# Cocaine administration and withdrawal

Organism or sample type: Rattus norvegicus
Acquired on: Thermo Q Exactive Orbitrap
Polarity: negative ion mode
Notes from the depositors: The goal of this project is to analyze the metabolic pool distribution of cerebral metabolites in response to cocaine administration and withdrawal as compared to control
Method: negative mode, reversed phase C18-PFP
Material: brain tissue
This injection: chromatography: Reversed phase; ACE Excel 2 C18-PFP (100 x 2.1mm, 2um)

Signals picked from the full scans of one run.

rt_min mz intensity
4.90 847.6 6.4e3
4.91 187.3 1.4e4
4.91 257.1 9.9e3
4.91 448.9 8.2e3
4.91 942.3 6.6e3
4.91 527.5 6.2e3
4.91 523.2 6.2e3
4.92 433.3 7.6e3
4.92 986.3 5.9e3
4.92 931.9 5.8e3
4.92 775.6 5.7e3
4.93 964.5 2.1e4
4.93 311.3 2.0e4
4.93 911.0 1.9e4
4.93 183.1 1.7e4
4.93 535.4 1.7e4
4.93 227.1 1.1e4
4.93 483.2 8.4e3
4.93 390.2 7.6e3
4.93 836.5 5.7e3
4.93 974.0 5.6e3
4.93 376.3 3.6e4
4.93 848.2 2.2e4
4.93 904.4 1.3e4
4.93 872.9 1.3e4
4.93 565.4 8.0e3
4.93 312.4 7.0e3
4.93 360.2 6.8e3
4.93 364.2 6.7e3
4.93 490.3 6.6e3
4.93 324.5 6.4e3
4.93 442.4 6.2e3
4.93 391.1 5.7e3
4.94 975.6 7.4e3
4.94 488.2 6.4e3
4.94 347.1 5.5e3
4.95 250.2 1.7e4
4.95 315.1 9.6e3
4.95 487.2 9.0e3
4.95 431.4 8.5e3
4.95 251.0 6.3e3
4.95 228.5 6.3e3
4.96 253.2 1.5e4
4.96 166.9 1.3e4
4.96 265.2 1.3e4
4.96 924.3 7.2e3
4.96 371.2 6.5e3
4.97 319.3 2.2e4
4.97 339.3 1.8e4
4.97 407.3 1.3e4
4.97 301.2 1.0e4
4.97 327.3 1.0e4
4.97 207.1 9.2e3
4.97 457.4 6.2e3
4.97 881.2 5.7e3
4.97 449.2 2.0e4
4.97 399.3 1.3e4
4.97 450.3 1.1e4
4.97 309.2 7.4e3
4.97 765.4 7.2e3
4.97 378.4 5.6e3
4.98 474.7 1.7e4
4.98 400.3 1.6e4
4.98 369.1 1.5e4
4.98 344.2 9.8e3
4.98 350.3 8.4e3
4.98 918.0 7.1e3
4.98 602.8 6.0e3
4.98 322.3 5.6e3
4.99 497.2 4.1e4
4.99 841.6 3.4e4
4.99 248.2 2.8e4
4.99 519.3 1.9e4
4.99 475.4 1.6e4
4.99 536.3 1.6e4
4.99 277.2 1.0e4
4.99 602.2 9.1e3
4.99 580.1 7.7e3
4.99 864.9 7.3e3
4.99 583.4 7.1e3
4.99 374.3 6.6e3
4.99 434.2 6.6e3
4.99 904.0 6.5e3
5.00 195.2 3.0e4
5.00 422.3 2.7e4
5.00 325.4 1.8e4
5.00 313.3 1.4e4
5.00 423.3 1.3e4
5.00 343.3 1.2e4
5.00 444.3 1.1e4
5.00 268.2 7.9e3
5.00 867.3 6.4e3
5.00 464.3 2.5e4
5.00 446.1 1.4e4
5.00 467.2 1.2e4
5.00 760.2 1.1e4
5.00 784.3 7.5e3
5.00 593.6 6.3e3
5.01 445.1 2.1e4
5.01 831.8 1.3e4
5.01 389.2 1.0e4
5.01 510.5 8.2e3
5.01 499.3 7.3e3
5.01 786.6 6.6e3
5.01 504.5 6.5e3
5.01 831.1 5.6e3
5.02 239.1 3.0e4
5.02 257.2 2.9e4
5.02 816.4 2.9e4
5.02 429.3 1.8e4
5.02 513.2 1.5e4
5.02 453.2 1.1e4
5.02 505.3 1.0e4
5.02 256.5 9.5e3
5.02 506.2 6.8e3
5.02 595.2 5.9e3
5.02 447.2 2.5e4
5.02 292.2 2.4e4
5.02 943.3 1.8e4
5.02 217.2 1.3e4
5.02 334.4 1.0e4
5.02 472.4 8.8e3
5.02 618.9 7.9e3
5.02 215.2 7.8e3
5.02 922.5 6.9e3
5.02 574.9 6.8e3
5.02 895.7 6.6e3
5.02 999.2 6.3e3
5.02 978.5 6.2e3
5.02 438.3 5.8e3
5.03 341.3 3.4e4
5.03 235.2 2.8e4
5.03 449.3 2.0e4
5.03 211.2 1.7e4
5.03 195.0 1.6e4
5.03 298.3 8.6e3
5.03 511.4 8.4e3
5.04 227.2 3.9e4
5.04 299.1 3.1e4
5.04 285.2 2.7e4
5.04 948.0 2.5e4
5.04 907.8 8.1e3
5.04 258.1 7.8e3
5.04 284.4 7.1e3
5.04 151.1 7.0e3
5.04 914.1 6.7e3
5.04 127.0 6.5e3
5.04 545.2 5.6e3
5.05 607.4 2.3e4
5.05 531.4 8.9e3
5.05 904.9 8.8e3
5.05 537.3 8.3e3
5.05 877.5 7.9e3
5.05 418.3 7.5e3
5.05 509.4 6.6e3
5.05 984.3 6.5e3
5.05 362.3 5.5e3
5.06 335.2 1.3e4
5.06 637.2 7.0e3
5.06 559.2 6.2e3
5.06 230.3 1.4e4
5.06 353.2 1.3e4
5.06 386.4 9.7e3
5.06 459.5 9.5e3
5.06 938.9 7.3e3
5.06 527.0 7.2e3
5.06 237.2 6.9e3
5.07 267.2 4.0e4
5.07 291.2 1.7e4
5.07 206.3 1.2e4
5.07 884.5 1.0e4
5.07 986.6 8.9e3
5.07 934.8 8.2e3
5.07 441.5 7.1e3
5.07 215.2 7.0e3
5.07 525.4 7.0e3
5.07 882.4 6.7e3
5.07 892.1 6.2e3
5.07 821.8 6.1e3
5.07 735.5 5.9e3
5.07 194.2 3.6e4
5.07 361.1 1.2e4
5.07 205.2 9.3e3
5.07 496.8 7.6e3
5.07 899.5 6.8e3
5.07 988.0 6.6e3
5.07 375.2 6.4e3
5.07 921.7 6.3e3
5.07 991.4 6.0e3
5.08 185.1 2.6e4
5.08 870.9 1.0e4
5.08 385.4 9.6e3
5.08 419.1 6.8e3
5.08 464.2 6.0e3
5.08 983.6 5.8e3
5.09 928.1 1.4e4
5.09 517.3 9.8e3
5.09 910.3 9.1e3
5.09 949.9 8.2e3
5.09 633.4 7.8e3
